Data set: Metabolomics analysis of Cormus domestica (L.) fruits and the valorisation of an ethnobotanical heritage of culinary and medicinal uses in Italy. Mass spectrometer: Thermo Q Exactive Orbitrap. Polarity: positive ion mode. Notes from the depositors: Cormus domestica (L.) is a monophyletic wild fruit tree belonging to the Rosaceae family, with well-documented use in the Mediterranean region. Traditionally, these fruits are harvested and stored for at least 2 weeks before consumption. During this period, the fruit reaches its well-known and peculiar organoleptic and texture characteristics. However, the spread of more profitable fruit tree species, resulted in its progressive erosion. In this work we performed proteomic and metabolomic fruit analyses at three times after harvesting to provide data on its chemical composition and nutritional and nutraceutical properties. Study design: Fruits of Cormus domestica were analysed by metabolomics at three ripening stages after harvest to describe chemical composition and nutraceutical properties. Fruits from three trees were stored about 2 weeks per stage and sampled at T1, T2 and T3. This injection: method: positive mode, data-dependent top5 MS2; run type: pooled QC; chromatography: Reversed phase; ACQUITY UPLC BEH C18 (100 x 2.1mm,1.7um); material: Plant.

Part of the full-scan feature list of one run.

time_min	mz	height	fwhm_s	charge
6.78	305.1356	5.6e5	6	-
6.79	277.1407	3.4e6	4	-
6.79	239.1615	2.0e6	11	-
6.79	265.0228	1.6e6	169	-
6.79	143.0335	1.2e6	95	-
6.79	300.2166	8.7e5	3	-
6.79	334.2736	5.4e5	15	-
6.79	401.2141	5.4e5	9	-
6.80	195.0987	3.8e6	4	-
6.80	367.1358	2.8e6	4	-
6.80	577.9194	2.2e6	3	-
6.80	453.2089	1.7e6	3	-
6.80	195.1378	7.5e5	29	-
6.80	246.2424	5.9e5	10	-
6.82	295.1513	4.8e6	4	1
6.82	155.1064	3.7e6	6	1
6.82	255.1587	1.5e6	5	-
6.82	318.2272	9.5e5	4	-
6.82	689.4927	8.0e5	3	-
6.82	171.1018	7.3e5	19	-
6.82	184.1330	6.4e5	6	-
6.83	486.8630	2.4e6	5	2
6.83	320.2580	1.7e6	3	-
6.83	334.2589	1.5e6	3	-
6.84	484.2994	6.0e6	3	2
6.84	485.2986	3.8e6	3	2
6.84	480.3021	3.6e6	3	2
6.84	509.3189	2.8e6	4	2
6.84	481.3029	2.6e6	3	-
6.84	486.2978	2.5e6	3	-
6.84	332.2581	2.1e6	3	-
6.84	506.3106	1.9e6	3	2
6.84	475.8715	1.7e6	5	2
6.84	950.7363	1.5e6	4	1
6.84	479.7995	1.5e6	3	-
6.84	241.1432	1.4e6	4	-
6.84	113.3345	1.3e6	3	-
6.84	103.0704	1.2e6	3	-
6.84	236.1673	1.1e6	42	-
6.84	483.3121	9.3e5	5	2
